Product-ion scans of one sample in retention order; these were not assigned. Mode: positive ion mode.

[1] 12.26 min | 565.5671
281.2954 (14), 282.2790 (75), 283.2816 (11), 284.2857 (2), 299.3049 (14), 300.3052 (2), 309.3268 (12), 310.3096 (76), 311.3161 (13), 327.3368 (11), 328.3380 (3), 565.5672 (100)

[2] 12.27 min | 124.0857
83.0550 (4), 124.0854 (100)

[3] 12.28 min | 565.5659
281.2933 (11), 282.2779 (75), 283.2830 (11), 284.2802 (2), 299.3035 (13), 300.3058 (2), 309.3262 (12), 310.3101 (79), 311.3132 (16), 312.3165 (2), 327.3359 (13), 328.3373 (2), 565.5667 (100)

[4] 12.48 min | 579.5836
190.8960 (7), 256.8264 (9), 295.3082 (10), 296.2946 (78), 297.2974 (20), 299.3031 (9), 309.2972 (8), 310.3104 (83), 311.3132 (15), 313.3155 (21), 327.3308 (25), 446.9836 (8), 563.5546 (10), 579.5798 (100)

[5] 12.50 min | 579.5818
161.1305 (8), 229.0421 (10), 254.8245 (9), 284.8092 (8), 295.3111 (35), 296.2957 (67), 297.3026 (23), 309.7597 (9), 310.3124 (100), 311.3168 (12), 313.3063 (8), 324.2868 (17), 506.5760 (8), 579.5824 (93)

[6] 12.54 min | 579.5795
280.2610 (10), 282.2795 (42), 283.2895 (19), 296.2926 (49), 310.3095 (64), 311.3064 (16), 313.3134 (13), 314.3247 (10), 324.2988 (26), 327.3399 (30), 327.3725 (8), 576.5740 (10), 577.3981 (11), 579.5793 (100)

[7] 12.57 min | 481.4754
190.8996 (9), 198.8842 (10), 225.2324 (21), 226.2145 (73), 254.2522 (9), 281.2892 (17), 282.2822 (28), 283.2892 (9), 299.3092 (34), 310.3107 (10), 342.7762 (9), 455.7068 (9), 478.4414 (9), 481.4713 (100)

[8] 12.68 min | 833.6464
81.0278 (3), 82.9435 (3), 87.0427 (3), 101.0948 (2), 103.0737 (3), 103.0864 (4), 177.1090 (2), 200.1164 (2), 233.1692 (5), 239.8320 (2), 309.2781 (4), 323.9002 (3), 611.8135 (4), 833.6462 (100)

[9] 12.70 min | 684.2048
108.0830 (29), 149.0423 (22), 166.1293 (19), 167.0546 (27), 184.8839 (18), 221.0848 (17), 225.0434 (31), 285.0070 (26), 341.0204 (29), 356.0635 (18), 359.0277 (57), 429.0873 (52), 431.0868 (18), 684.2041 (100)

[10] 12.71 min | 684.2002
117.0883 (9), 221.0788 (9), 225.0447 (22), 239.0948 (18), 299.0623 (20), 341.0189 (13), 355.0691 (38), 356.0789 (14), 359.0252 (20), 360.0374 (13), 429.0875 (46), 430.0909 (14), 431.0855 (16), 684.2031 (100)

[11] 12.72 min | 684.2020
147.0641 (9), 149.0482 (8), 225.0441 (9), 226.0418 (8), 239.0931 (14), 299.0583 (11), 341.0159 (12), 355.0696 (20), 356.0677 (13), 359.0294 (17), 360.0305 (9), 429.0895 (52), 430.0919 (21), 684.2008 (100)

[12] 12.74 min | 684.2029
149.0425 (15), 225.0423 (16), 239.0939 (17), 285.0081 (10), 299.0607 (13), 341.0185 (11), 355.0714 (21), 356.0686 (11), 359.0280 (34), 360.0303 (13), 429.0891 (45), 430.0875 (15), 431.0921 (11), 684.2020 (100)

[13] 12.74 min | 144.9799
85.0396 (13), 104.0455 (14), 114.9598 (5), 121.9636 (100), 123.9619 (9), 131.9622 (21), 144.9812 (94)

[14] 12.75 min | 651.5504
108.0834 (6), 117.0904 (9), 138.1133 (3), 175.1345 (11), 186.1202 (4), 190.9034 (3), 224.1694 (5), 244.1692 (6), 253.8457 (3), 254.1736 (4), 264.1842 (3), 273.1820 (4), 447.2900 (4), 651.5538 (100)

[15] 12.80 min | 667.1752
149.0441 (21), 167.0572 (14), 225.0413 (27), 239.0938 (32), 285.0095 (19), 341.0175 (18), 355.0744 (48), 356.0704 (16), 359.0274 (69), 360.0292 (24), 429.0898 (100), 430.0912 (30), 431.0843 (17), 665.5695 (34)

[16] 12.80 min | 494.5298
80.9472 (3), 98.9842 (2), 149.1369 (3), 184.8901 (2), 196.8684 (3), 207.1049 (3), 242.2424 (4), 256.2669 (2), 270.2886 (2), 353.2347 (3), 365.0101 (3), 367.1342 (2), 489.8110 (2), 494.5312 (100)

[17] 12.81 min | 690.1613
149.0410 (16), 227.0404 (28), 241.0970 (19), 356.0693 (17), 357.0684 (18), 358.0695 (23), 360.0273 (22), 361.0291 (31), 430.0909 (18), 431.0870 (24), 432.0891 (25), 687.2020 (100), 688.2006 (55), 690.1599 (42)

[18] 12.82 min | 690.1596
117.0921 (13), 149.0401 (11), 299.0588 (12), 355.0695 (12), 356.0682 (18), 357.0689 (23), 358.0690 (16), 361.0240 (25), 362.0268 (14), 431.0838 (29), 432.0873 (32), 687.2013 (100), 688.2014 (39), 690.1552 (56)

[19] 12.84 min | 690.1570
117.0888 (14), 221.0835 (10), 239.0934 (20), 358.0699 (11), 359.0254 (11), 360.0310 (17), 361.0255 (18), 362.0288 (13), 430.0876 (23), 431.0862 (19), 432.0899 (15), 687.1976 (100), 688.1967 (63), 690.1550 (22)

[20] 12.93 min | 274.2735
82.9432 (7), 133.9672 (9), 173.9866 (7), 174.1122 (7), 187.0836 (14), 215.9863 (13), 231.1292 (11), 256.2607 (8), 274.2749 (100)

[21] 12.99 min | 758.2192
147.0633 (15), 149.0420 (20), 226.0436 (14), 239.0946 (26), 281.0493 (19), 299.0612 (68), 300.0581 (17), 355.0692 (21), 359.0270 (17), 429.0868 (25), 503.1063 (30), 504.1050 (18), 505.1037 (21), 758.2202 (100)

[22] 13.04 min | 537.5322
95.0799 (4), 125.0451 (3), 184.8860 (5), 198.8526 (4), 253.9275 (3), 264.8531 (3), 281.2935 (13), 282.2785 (100), 283.2793 (12), 284.2714 (4), 299.3033 (16), 301.0591 (5), 371.8258 (3), 537.5365 (99)

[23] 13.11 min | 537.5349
281.2937 (8), 282.2790 (100), 283.2817 (15), 299.3073 (13), 300.3192 (2), 537.5358 (82)

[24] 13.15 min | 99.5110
74.9392 (27), 78.9980 (37), 80.9292 (28), 88.0051 (100), 89.0004 (98), 92.9465 (27), 97.0072 (93)

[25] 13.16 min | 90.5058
78.9977 (66), 88.0030 (100), 88.5016 (23), 89.0008 (67), 90.5084 (44)

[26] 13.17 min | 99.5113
79.0008 (11), 88.0031 (100), 92.9548 (18), 92.9980 (15), 97.0090 (71)

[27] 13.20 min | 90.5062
77.9927 (2), 78.9962 (23), 79.9960 (6), 83.9973 (5), 87.0034 (5), 88.0030 (100), 89.0025 (8)

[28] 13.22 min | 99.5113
78.9976 (2), 83.9928 (3), 87.0073 (7), 88.0025 (71), 89.0004 (25), 89.1133 (4), 90.9499 (4), 91.0058 (3), 92.9443 (6), 96.0088 (10), 97.0082 (100), 98.0042 (30)

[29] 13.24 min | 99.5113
74.9414 (3), 76.9303 (4), 78.9974 (11), 84.9939 (4), 87.0031 (18), 88.0028 (39), 88.9992 (10), 90.9460 (3), 92.0044 (5), 92.9497 (6), 94.9414 (4), 96.0161 (3), 97.0084 (100), 98.0047 (17)

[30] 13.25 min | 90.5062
77.9977 (3), 78.9977 (13), 79.9939 (7), 83.9948 (4), 84.9449 (2), 85.9448 (3), 87.0027 (45), 88.0037 (100), 89.0006 (16)

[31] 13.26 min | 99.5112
74.9354 (3), 77.9970 (3), 78.9981 (14), 83.9977 (4), 87.0035 (20), 87.0831 (5), 88.0036 (42), 89.0025 (17), 89.9531 (3), 92.0051 (5), 93.0004 (8), 96.0049 (6), 97.0088 (100), 98.0060 (23)

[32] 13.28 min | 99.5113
74.9363 (7), 76.9323 (3), 77.9943 (4), 78.9982 (15), 79.9953 (4), 83.9966 (10), 87.0032 (33), 88.0020 (32), 89.0002 (19), 90.0120 (4), 90.9414 (4), 96.0087 (28), 97.0092 (100), 98.0060 (16)

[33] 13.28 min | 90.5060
77.9963 (8), 78.9997 (11), 82.9946 (5), 83.9948 (3), 87.0033 (100), 87.0618 (3), 88.0033 (89), 89.0005 (10)

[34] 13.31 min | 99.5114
77.9949 (8), 78.9991 (9), 79.0153 (10), 79.9920 (11), 83.9972 (11), 87.0051 (86), 88.0025 (60), 89.0004 (47), 90.9473 (8), 92.9348 (6), 96.0087 (52), 97.0088 (100), 98.0003 (17)

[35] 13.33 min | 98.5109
77.9984 (7), 78.9961 (9), 82.9957 (14), 87.0023 (100), 88.0033 (64), 94.1178 (13), 95.0106 (9), 96.0092 (56), 97.0079 (44)

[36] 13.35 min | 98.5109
77.9957 (8), 78.9992 (13), 82.9990 (3), 83.9967 (4), 86.0045 (7), 87.0030 (97), 88.0034 (20), 88.9513 (3), 89.9495 (3), 89.9954 (5), 90.0097 (8), 90.9493 (3), 96.0083 (100), 97.0088 (19)

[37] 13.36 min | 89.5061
77.9979 (15), 86.0059 (7), 87.0028 (100), 88.0047 (3)

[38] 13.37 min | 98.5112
77.9989 (10), 78.9981 (5), 82.9938 (3), 86.0059 (3), 87.0034 (100), 88.0021 (7), 88.9500 (4), 89.0010 (2), 89.9409 (3), 90.9481 (5), 92.0782 (3), 96.0088 (56)

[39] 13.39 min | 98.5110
76.9971 (7), 77.9978 (20), 82.9953 (6), 84.0006 (2), 86.0053 (8), 87.0028 (100), 88.0021 (2), 89.9629 (2), 90.9503 (3), 93.0015 (2), 95.0101 (3), 96.0080 (59), 96.0300 (2), 97.0090 (7)

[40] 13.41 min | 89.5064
77.9978 (19), 82.9960 (3), 86.0055 (7), 87.0028 (100)

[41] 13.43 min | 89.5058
77.9971 (13), 86.0048 (5), 87.0030 (100), 88.0022 (2)

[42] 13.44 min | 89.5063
77.9979 (18), 82.9956 (2), 86.0052 (9), 87.0030 (100), 88.0014 (2)

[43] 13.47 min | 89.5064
77.9985 (15), 82.9950 (5), 86.0054 (9), 87.0033 (100), 88.0012 (3)

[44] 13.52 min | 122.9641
90.9489 (11), 99.9456 (10), 112.9637 (3), 113.9620 (100), 114.9662 (5), 115.9381 (6), 115.9598 (7), 117.9573 (7), 118.9462 (4)

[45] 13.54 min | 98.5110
86.0070 (66), 87.0044 (100), 87.1235 (23), 95.9935 (23), 96.0091 (97), 97.0074 (30)

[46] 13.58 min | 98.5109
77.9970 (25), 87.0023 (100), 90.9454 (8), 91.9998 (10), 96.0104 (59)

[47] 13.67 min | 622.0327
244.9241 (10), 246.9468 (11), 249.9609 (9), 252.9623 (8), 266.9679 (8), 270.9600 (10), 289.9449 (10), 303.9388 (8), 316.8671 (7), 331.9843 (8), 349.9700 (8), 540.0225 (8), 581.6588 (8), 622.0253 (100)

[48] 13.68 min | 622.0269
182.9680 (9), 207.9556 (8), 243.9138 (8), 271.9629 (8), 276.8243 (8), 287.9438 (8), 311.9499 (11), 369.8529 (8), 460.7569 (10), 473.8593 (11), 525.7916 (8), 526.5684 (8), 540.0137 (13), 622.0296 (100)

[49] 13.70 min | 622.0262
186.9671 (7), 210.9187 (11), 217.9083 (8), 228.9085 (8), 240.9423 (10), 266.0995 (10), 296.7302 (9), 307.8672 (10), 309.9440 (11), 311.9088 (8), 395.9644 (9), 476.0044 (10), 599.8555 (11), 622.0248 (100)

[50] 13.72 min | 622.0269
140.9064 (9), 180.9688 (12), 183.9527 (8), 331.9558 (8), 351.9557 (8), 393.8269 (10), 393.9697 (11), 413.9807 (7), 478.3310 (9), 524.5217 (8), 533.6425 (8), 539.9982 (13), 560.9164 (9), 622.0298 (100)

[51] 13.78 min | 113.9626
90.9439 (13), 96.0773 (10), 100.9430 (35), 113.9626 (100)

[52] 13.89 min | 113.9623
90.9480 (20), 96.0443 (9), 96.0779 (12), 113.9623 (100)

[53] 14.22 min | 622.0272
222.9152 (5), 227.9229 (5), 232.9040 (5), 247.9994 (7), 252.9312 (5), 291.9716 (8), 311.9362 (5), 331.9546 (8), 396.8679 (7), 413.9709 (10), 444.0019 (6), 477.9911 (8), 540.0157 (12), 622.0260 (100)

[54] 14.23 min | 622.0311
274.9362 (7), 287.9496 (12), 371.9647 (5), 373.9541 (4), 401.9903 (6), 415.9767 (4), 423.8976 (5), 455.9813 (4), 475.9944 (5), 523.8430 (4), 525.7610 (5), 534.2606 (5), 545.8959 (6), 622.0300 (100)

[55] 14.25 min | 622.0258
169.0634 (4), 245.9366 (5), 246.9200 (3), 250.9100 (5), 268.9276 (4), 281.8524 (3), 309.9479 (6), 331.9464 (4), 394.9552 (4), 475.9968 (3), 477.9876 (6), 507.5113 (5), 539.9992 (20), 622.0284 (100)

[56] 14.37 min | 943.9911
411.7055 (8), 416.7693 (5), 466.9172 (5), 478.8123 (6), 515.8224 (10), 684.6202 (9), 708.7093 (5), 713.7311 (7), 743.5390 (6), 831.5753 (5), 943.9935 (100)

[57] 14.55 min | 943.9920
168.9651 (10), 181.0938 (8), 518.9261 (4), 624.7676 (5), 677.8587 (12), 736.5642 (5), 757.5281 (4), 792.6934 (3), 852.5972 (5), 943.9956 (100)

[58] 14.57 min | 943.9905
284.8739 (10), 336.7323 (13), 526.6172 (8), 593.6443 (7), 677.4909 (6), 698.6915 (9), 712.5382 (11), 730.6707 (10), 763.4653 (8), 770.8488 (7), 774.6130 (7), 795.6810 (7), 805.7411 (7), 943.9936 (100)

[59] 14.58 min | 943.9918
126.0261 (8), 392.7771 (7), 450.7380 (5), 516.7507 (11), 520.9164 (8), 600.8441 (7), 622.5591 (5), 639.7413 (7), 665.5966 (6), 706.7944 (6), 898.0314 (5), 943.9902 (100)

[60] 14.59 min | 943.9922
167.0202 (17), 461.8963 (7), 473.8591 (9), 542.6584 (17), 604.9193 (7), 617.5903 (14), 736.2934 (8), 942.3806 (7), 943.9865 (100)

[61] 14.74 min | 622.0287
167.9402 (5), 186.9617 (5), 187.9434 (7), 272.9410 (6), 327.9599 (7), 351.9579 (5), 393.9682 (13), 433.9825 (6), 455.9783 (6), 477.9913 (7), 540.0023 (17), 558.0119 (6), 582.7068 (5), 622.0246 (100)

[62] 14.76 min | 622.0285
186.9636 (9), 212.9261 (6), 223.9269 (9), 241.9471 (7), 274.9274 (5), 286.9257 (4), 373.9746 (5), 455.9905 (10), 466.2455 (5), 477.9860 (7), 540.0120 (4), 541.0073 (4), 558.0214 (5), 622.0278 (100)

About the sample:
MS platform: maXis
Study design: Standards and controls accompanying a study of the metabolome of Belizean sediment. The runs include pure compound standards, a resin blank and sediment extracts made with different solvents.
Sample: run type: standard; method: maXis; material: tiliroside
Project: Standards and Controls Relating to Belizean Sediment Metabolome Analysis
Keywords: Sediment metabolome
